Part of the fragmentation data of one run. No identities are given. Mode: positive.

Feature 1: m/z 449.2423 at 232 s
101.026 704
109.099 451
133.088 380
156.087 493
159.017 437
165.055 394
175.094 352
189.112 408
192.064 394
225.111 394
228.131 408
235.098 380
245.132 493
246.116 352
247.085 352
249.103 366
249.144 718
251.166 831
260.129 394
261.129 507
281.175 366
286.139 479
288.177 352
295.153 408
319.189 408
329.161 423
331.140 451
335.181 437
361.208 366
368.233 437
386.233 451
429.212 423
431.227 394
432.248 394
433.390 394
447.219 1000

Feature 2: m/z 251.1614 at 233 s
97.968 98
111.082 166
123.050 107
133.065 176
163.012 102
169.119 137
182.069 161
199.138 107
205.049 83
206.979 107
214.102 78
233.117 215
251.160 1000

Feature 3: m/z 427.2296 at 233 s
140.072 228
157.101 260
165.065 260
175.123 220
179.120 195
185.080 220
190.140 203
193.089 195
201.119 301
205.109 301
209.081 268
209.151 187
225.110 1000
232.152 195
239.127 220
240.083 187
245.074 276
246.038 293
253.101 220
255.094 203
265.092 301
269.190 187
270.207 195
292.071 293
307.126 309
349.157 244
363.183 195
395.200 203
395.232 195
410.141 203
411.251 333
411.308 260
418.756 244
424.305 252
425.214 374
425.254 829

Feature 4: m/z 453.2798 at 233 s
111.074 209
147.130 287
167.108 235
187.066 261
208.190 244
223.281 287
225.040 296
227.127 278
229.043 261
231.051 209
231.139 217
236.974 217
239.127 252
242.130 217
249.146 322
251.163 1000
253.164 261
260.138 217
295.217 235
308.164 261
309.168 278
325.173 252
335.189 235
335.222 209
337.128 270
363.050 217
391.223 261
401.141 235
407.198 261
416.132 226
417.250 348
433.174 217
435.257 226
435.361 235
451.197 330
451.266 635

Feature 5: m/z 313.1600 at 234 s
120.083 80
123.114 90
141.980 33
143.105 70
145.046 67
149.060 147
150.139 83
155.111 80
187.115 73
191.141 87
192.053 80
198.081 83
215.041 53
230.148 57
237.112 93
259.041 77
264.078 77
266.160 83
269.174 57
275.160 70
275.209 67
277.215 63
283.202 73
284.108 80
289.064 87
293.196 70
295.187 73
297.130 83
307.085 70
311.160 60
313.163 1000

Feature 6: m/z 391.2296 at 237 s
86.095 569
93.070 588
109.066 510
111.073 510
113.051 588
139.047 1000
141.054 588
150.099 588
153.091 529
167.087 647
169.132 588
175.099 667
175.118 745
177.089 510
180.988 667
189.106 549
199.071 608
203.129 686
213.126 667
227.128 980
242.108 686
245.138 980
269.249 549
303.056 510
313.159 510
327.284 529
337.205 510
344.174 510
355.232 510
357.189 549
372.226 549
373.222 980
374.257 529
375.178 628
389.202 706
389.244 765

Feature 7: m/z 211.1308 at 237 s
99.050 106
99.083 80
109.031 96
133.104 103
135.116 113
149.062 56
155.106 106
183.072 83
195.109 76
211.130 1000

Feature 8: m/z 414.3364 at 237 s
99.079 91
127.076 101
130.070 66
156.074 73
163.065 73
167.069 59
177.124 66
179.106 80
183.106 101
188.146 63
189.111 56
191.146 112
193.120 59
205.101 56
209.125 87
212.981 75
221.140 63
225.112 59
229.109 56
237.145 59
241.075 61
245.145 63
247.170 77
287.167 75
290.178 91
293.209 68
315.156 87
322.152 77
344.163 56
350.096 91
360.198 68
371.101 66
395.232 63
397.223 115
399.320 68
414.335 1000

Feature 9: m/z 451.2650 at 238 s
127.033 241
131.062 312
163.073 214
189.120 268
194.084 250
195.101 339
199.082 223
211.064 268
229.139 241
243.154 241
245.070 232
249.093 259
251.080 214
261.054 259
277.152 312
290.168 232
300.956 250
313.166 241
333.158 214
333.208 259
341.169 259
349.206 330
378.224 330
399.244 223
404.166 223
406.339 259
411.182 205
417.242 214
432.201 214
433.261 214
434.273 232
435.278 232
442.710 303
449.254 581
449.287 339
451.263 1000

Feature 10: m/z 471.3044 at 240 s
107.089 124
149.098 133
158.094 133
159.127 176
161.135 167
162.067 114
165.088 129
171.083 143
179.106 114
183.103 162
184.171 167
186.127 124
245.139 162
251.112 148
252.724 114
256.104 129
261.101 148
265.092 143
284.180 133
289.077 138
291.149 138
312.215 119
313.212 152
324.213 167
331.191 148
338.204 152
345.154 157
369.174 129
371.222 386
373.218 186
387.749 205
435.222 152
441.165 138
457.229 133
469.255 252
471.306 1000

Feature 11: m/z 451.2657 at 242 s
133.102 296
160.086 269
169.122 306
181.124 269
186.111 324
207.065 324
209.080 685
209.119 352
213.118 269
223.091 296
225.112 278
245.071 296
245.127 269
251.127 306
253.095 306
265.112 269
266.118 324
267.122 259
277.160 407
329.125 519
334.104 287
335.179 537
350.208 278
360.346 269
377.193 398
395.244 296
406.323 296
413.152 287
413.254 287
430.146 333
432.197 278
434.270 380
444.233 324
449.207 444
449.252 1000
451.266 833

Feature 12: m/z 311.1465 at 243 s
115.119 336
125.093 172
129.087 328
138.048 328
143.072 198
151.111 250
163.022 164
167.103 250
178.154 198
185.132 198
193.126 371
195.107 241
201.043 250
203.081 181
209.102 224
209.159 224
213.124 190
215.199 198
219.137 129
227.058 190
231.170 138
237.124 103
255.980 164
265.154 147
275.157 276
275.196 345
277.155 250
277.185 121
291.167 112
292.194 164
293.141 172
311.144 1000

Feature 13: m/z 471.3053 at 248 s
102.090 487
114.093 171
115.074 140
123.117 285
129.089 140
160.076 212
161.989 171
183.124 140
205.121 233
210.114 140
231.082 176
242.143 155
243.083 176
245.139 145
250.204 150
254.153 181
255.180 181
261.103 161
266.012 150
274.153 155
303.164 140
334.180 161
339.146 171
342.082 145
369.248 176
391.267 166
393.223 181
399.237 155
413.079 171
450.500 166
454.337 145
457.264 166
467.773 181
469.172 187
469.276 337
471.310 1000

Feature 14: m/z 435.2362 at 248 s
145.985 262
149.098 318
155.108 243
167.072 224
173.118 224
175.115 355
183.105 262
189.049 262
196.109 299
200.064 262
204.107 224
209.047 299
211.064 243
213.103 243
214.105 224
215.126 234
223.090 262
230.141 299
245.136 224
258.125 224
259.121 262
259.147 262
265.235 243
274.912 252
275.203 224
277.175 271
279.141 234
335.160 243
347.166 243
365.239 262
384.044 252
386.722 280
402.231 234
432.748 280
433.190 318
433.252 1000

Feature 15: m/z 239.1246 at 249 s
105.034 52
107.086 60
133.049 38
163.073 42
167.146 70
172.955 32
183.094 88
184.108 38
184.871 34
192.136 54
193.082 102
193.125 70
194.070 36
205.109 40
208.083 54
223.166 58
223.191 46
237.047 36
239.124 1000

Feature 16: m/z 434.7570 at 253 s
95.087 594
119.086 1000
123.119 422
133.104 453
173.079 438
177.052 562
179.069 562
181.049 406
189.090 406
191.105 500
196.204 531
202.106 844
203.121 422
204.078 422
209.113 500
216.122 453
218.048 500
250.160 516
269.056 500
276.218 406
293.178 453
295.235 406
299.186 469
314.160 531
339.168 641
346.298 500
351.177 453
372.230 500
389.197 594
391.255 484
397.186 547
415.263 516
417.209 531
419.278 438
433.223 484
434.754 500

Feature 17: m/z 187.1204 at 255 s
143.110 133
169.119 186
177.086 257
187.121 1000

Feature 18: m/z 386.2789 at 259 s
121.100 42
135.117 54
136.082 81
137.076 42
138.139 59
147.087 59
164.130 46
167.105 54
171.096 46
174.028 44
181.090 54
182.095 262
183.089 42
190.133 83
197.087 49
207.083 63
208.075 44
239.134 42
243.185 59
244.102 47
245.199 46
249.074 54
259.166 51
281.035 61
285.217 44
289.141 51
323.246 63
324.183 54
340.286 69
342.311 56
352.231 58
358.138 46
367.137 54
367.198 51
368.222 91
386.281 1000

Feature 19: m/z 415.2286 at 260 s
95.085 166
97.104 118
121.100 133
125.096 228
151.107 294
161.128 152
163.121 133
164.041 137
167.105 118
171.100 161
172.105 137
177.132 142
189.117 194
192.142 237
201.003 123
202.106 204
209.120 289
223.123 137
225.127 137
226.142 161
226.995 123
227.130 246
231.055 118
253.101 147
263.129 114
293.178 161
295.190 123
303.230 118
338.164 171
363.153 118
381.232 114
382.232 133
398.239 128
403.122 180
413.212 128
415.233 1000

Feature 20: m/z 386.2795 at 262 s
95.089 52
123.117 56
135.080 47
136.080 54
138.122 58
139.077 50
156.102 52
161.100 54
167.062 50
171.104 50
173.118 86
182.074 56
182.094 366
189.112 69
204.150 50
229.121 52
236.104 71
250.155 58
257.107 50
264.107 75
266.258 60
275.194 80
281.138 78
293.202 54
306.192 62
310.100 58
318.212 63
320.272 63
333.205 75
339.182 56
349.198 88
350.141 56
367.250 56
369.227 50
371.239 63
386.283 1000

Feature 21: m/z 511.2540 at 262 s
137.097 176
145.101 137
152.127 198
161.098 176
185.110 148
211.091 137
211.160 143
245.133 198
250.141 170
265.147 192
265.176 148
267.116 231
267.207 214
283.065 181
283.125 225
285.109 159
290.097 148
297.171 143
312.972 159
323.147 198
340.192 242
404.150 137
409.138 170
412.185 159
440.149 143
445.274 165
459.254 143
476.292 154
479.344 165
493.314 148
497.240 165
507.506 165
509.240 225
509.283 143
509.312 192
511.249 1000

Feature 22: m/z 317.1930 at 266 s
93.072 198
97.097 279
111.082 360
126.104 216
129.092 703
139.070 252
143.036 432
144.138 297
149.045 351
151.097 261
157.085 207
159.001 252
169.148 261
170.035 315
175.094 1000
189.111 396
189.161 243
191.042 549
195.154 207
200.047 577
201.006 279
201.046 270
211.203 225
225.109 306
228.058 261
239.014 225
245.149 225
261.032 261
281.171 261
281.211 279
290.128 315
297.096 315
299.191 423
300.201 243
315.227 216
317.193 288

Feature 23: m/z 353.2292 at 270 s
86.094 257
99.042 169
100.045 209
107.052 176
119.090 176
146.053 182
167.079 176
167.108 176
174.094 128
183.097 216
197.131 169
202.106 169
208.058 128
213.036 155
231.064 149
245.039 108
279.091 189
281.141 135
313.236 68
318.823 128
319.182 115
333.190 162
335.149 101
335.187 277
336.218 128
337.011 142
337.205 81
337.314 149
338.218 108
351.213 344
351.255 182
353.232 1000

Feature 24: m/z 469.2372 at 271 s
89.058 549
99.044 647
151.114 451
155.106 608
163.111 451
184.168 490
195.095 647
209.078 549
219.119 451
220.992 588
230.132 529
237.148 451
240.176 588
241.152 451
253.128 569
257.086 510
260.157 569
277.122 588
281.130 510
304.160 667
308.136 686
309.196 510
322.117 588
325.165 471
328.149 510
353.229 471
359.160 529
405.239 667
409.061 569
417.229 451
433.273 569
435.295 588
452.315 569
454.732 569
467.267 902
467.297 1000

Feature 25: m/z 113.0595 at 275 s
79.947 184
113.060 1000

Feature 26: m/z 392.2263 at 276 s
80.068 59
93.068 36
109.101 55
112.933 41
113.060 1000
113.119 39
114.062 179
123.120 39
153.128 46
155.106 50
157.090 52
159.079 36
171.122 40
185.110 28
187.107 30
215.061 34
216.096 40
228.133 33
233.072 40
236.168 41
243.940 31
245.136 34
253.110 30
264.172 39
317.221 40
321.245 37
324.207 39
329.146 44
333.248 40
335.182 39
335.929 46
349.135 28
349.261 31
375.200 55
377.314 36
392.227 333

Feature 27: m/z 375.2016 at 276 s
113.060 1000
114.044 107
114.061 107
115.062 146
119.082 116
122.033 124
125.055 99
138.061 142
151.104 107
173.102 120
175.098 107
185.117 167
192.111 120
193.089 137
203.140 112
240.231 116
245.114 112
261.167 163
273.138 129
279.068 120
291.146 99
296.241 103
299.055 133
299.169 120
300.101 133
328.225 124
337.190 150
349.153 103
356.064 150
357.158 116
357.252 107
362.079 120
368.657 155
373.156 107
373.229 167
373.256 112

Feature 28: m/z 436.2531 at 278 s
113.060 1000
123.001 282
139.114 293
147.087 446
159.107 261
167.110 304
171.116 239
181.054 467
197.130 380
208.066 369
213.042 228
214.125 250
218.142 228
226.128 304
233.136 315
240.234 272
245.070 619
246.141 250
247.129 282
247.154 315
251.165 315
263.176 261
279.168 391
290.219 304
315.149 304
335.141 359
376.205 239
390.188 228
398.135 348
399.238 282
409.073 228
417.306 326
418.235 304
419.245 239
426.280 250
434.252 261

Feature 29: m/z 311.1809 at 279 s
97.064 300
118.088 164
123.078 146
124.113 264
157.101 173
161.135 209
193.145 164
197.148 236
202.109 300
210.122 218
211.163 209
219.122 173
241.146 191
245.030 200
251.197 200
272.142 164
274.895 200
275.193 136
277.215 300
281.111 173
291.190 136
293.175 109
293.217 209
309.141 182
311.182 1000

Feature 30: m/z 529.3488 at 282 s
101.023 197
143.076 156
152.048 190
163.108 190
190.126 184
207.053 170
233.151 177
255.056 197
265.144 184
289.151 163
301.111 190
303.015 245
317.192 190
331.114 156
336.963 190
351.210 156
352.985 184
365.052 211
377.133 190
379.204 197
381.138 170
385.224 170
416.940 156
417.229 184
439.067 286
445.265 156
445.328 177
469.147 177
475.305 177
477.300 177
482.212 190
507.511 177
526.312 224
527.268 340
527.331 428
529.350 1000

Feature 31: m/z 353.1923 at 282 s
95.085 96
110.073 82
129.839 20
149.137 85
163.139 136
167.108 89
181.089 130
196.112 96
198.097 68
199.127 65
200.086 109
209.113 55
222.119 109
257.115 72
259.166 78
260.112 44
262.033 119
263.040 75
273.085 92
275.222 82
290.215 96
295.241 85
301.194 85
307.133 31
318.172 34
323.115 75
331.672 55
334.241 113
335.211 61
339.762 68
349.124 58
351.117 61
351.177 61
353.193 1000

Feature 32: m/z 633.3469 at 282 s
95.050 952
156.087 738
171.102 1000
199.105 714
205.047 810
209.156 619
215.146 619
227.127 619
251.115 667
261.222 714
277.148 667
290.251 810
293.214 786
294.216 619
299.138 667
313.201 667
330.209 619
333.177 690
335.152 786
336.667 762
338.116 690
345.668 667
347.150 810
364.140 977
372.894 690
421.242 667
447.234 643
540.354 977
577.353 714
580.237 643
582.316 667
617.351 762
628.330 905
631.246 714
631.301 690
631.425 667

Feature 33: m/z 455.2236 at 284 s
95.088 132
121.098 149
123.120 149
213.077 126
216.167 190
217.146 132
226.102 190
227.135 167
233.069 161
236.165 190
239.130 161
253.144 161
270.305 178
271.046 132
273.109 149
280.147 155
311.128 144
313.158 138
317.224 178
321.120 132
331.226 144
341.258 190
352.208 132
359.133 190
359.178 172
385.204 207
404.198 167
407.182 195
419.241 149
435.249 144
447.137 167
449.266 241
452.747 149
453.243 1000
453.319 161
455.224 402

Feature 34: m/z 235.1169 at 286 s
135.031 407
144.900 157
153.034 296
169.038 361
170.035 296
191.039 213
201.111 343
205.095 148
210.120 352
217.140 222
220.987 296
235.118 1000

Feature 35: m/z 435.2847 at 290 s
111.076 212
111.118 197
119.090 248
123.120 226
139.052 190
139.112 204
143.112 241
146.084 175
151.114 182
177.092 204
191.102 212
201.155 204
204.141 161
205.161 277
209.113 255
221.152 204
223.096 234
225.079 226
225.120 153
226.087 182
227.019 146
255.232 292
273.128 175
289.117 248
303.198 153
327.197 204
335.189 175
349.168 277
365.227 153
405.123 161
414.241 190
416.262 175
425.663 204
433.220 168
433.266 204
435.280 1000

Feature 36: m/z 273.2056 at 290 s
75.032 110
113.098 105
117.055 959
118.056 142
119.031 137
119.066 128
125.097 137
135.120 110
163.146 82
163.164 160
177.121 55
191.185 96
224.237 82
225.225 64
237.188 178
237.231 91
237.925 110
247.214 137
254.223 137
254.248 315
255.251 142
257.153 91
273.205 1000

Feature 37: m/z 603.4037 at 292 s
166.123 143
177.089 127
191.025 131
207.099 105
209.044 110
220.108 135
225.119 110
244.270 122
251.074 177
261.215 118
265.166 101
273.121 118
309.108 105
313.198 1000
314.195 190
315.211 127
316.278 105
317.128 101
331.179 101
336.170 190
349.268 110
352.170 105
386.683 127
401.220 110
425.080 122
428.713 110
431.271 105
465.229 114
467.699 122
481.289 127
493.233 105
511.276 122
520.290 122
583.298 105
586.345 105
603.396 177

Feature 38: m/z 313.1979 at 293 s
107.092 186
129.059 140
145.103 215
167.136 174
169.096 157
173.050 145
177.049 157
179.098 116
191.025 163
217.143 215
233.190 81
244.940 157
248.248 157
249.225 93
251.172 180
252.227 145
254.217 116
254.268 140
256.129 52
257.067 116
259.111 151
259.163 140
260.244 157
280.167 76
291.105 105
292.108 140
294.205 99
295.217 128
297.210 297
298.188 93
304.688 174
311.218 174
313.196 1000

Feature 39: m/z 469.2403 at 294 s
106.073 131
110.071 148
123.045 148
125.095 126
135.117 169
137.134 295
145.044 175
167.100 191
191.111 148
193.128 142
197.089 240
206.126 208
215.137 142
225.103 153
234.076 131
253.101 180
259.156 169
260.209 142
267.155 142
281.137 208
282.137 175
287.211 142
297.133 148
328.117 131
329.124 131
331.147 153
367.339 191
389.276 137
417.303 137
433.253 158
434.813 137
442.396 137
453.188 148
453.319 251
467.278 153
469.240 1000

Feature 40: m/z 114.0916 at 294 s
96.968 193
114.091 1000

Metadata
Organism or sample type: Homo sapiens
MS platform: maXis
Run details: time: Week 8; method: reverse phase C18, positive ESI, Maxis Impact II; material: skin swab, chest; clinical group: healthy
Title: Lululemon clothes study
Repository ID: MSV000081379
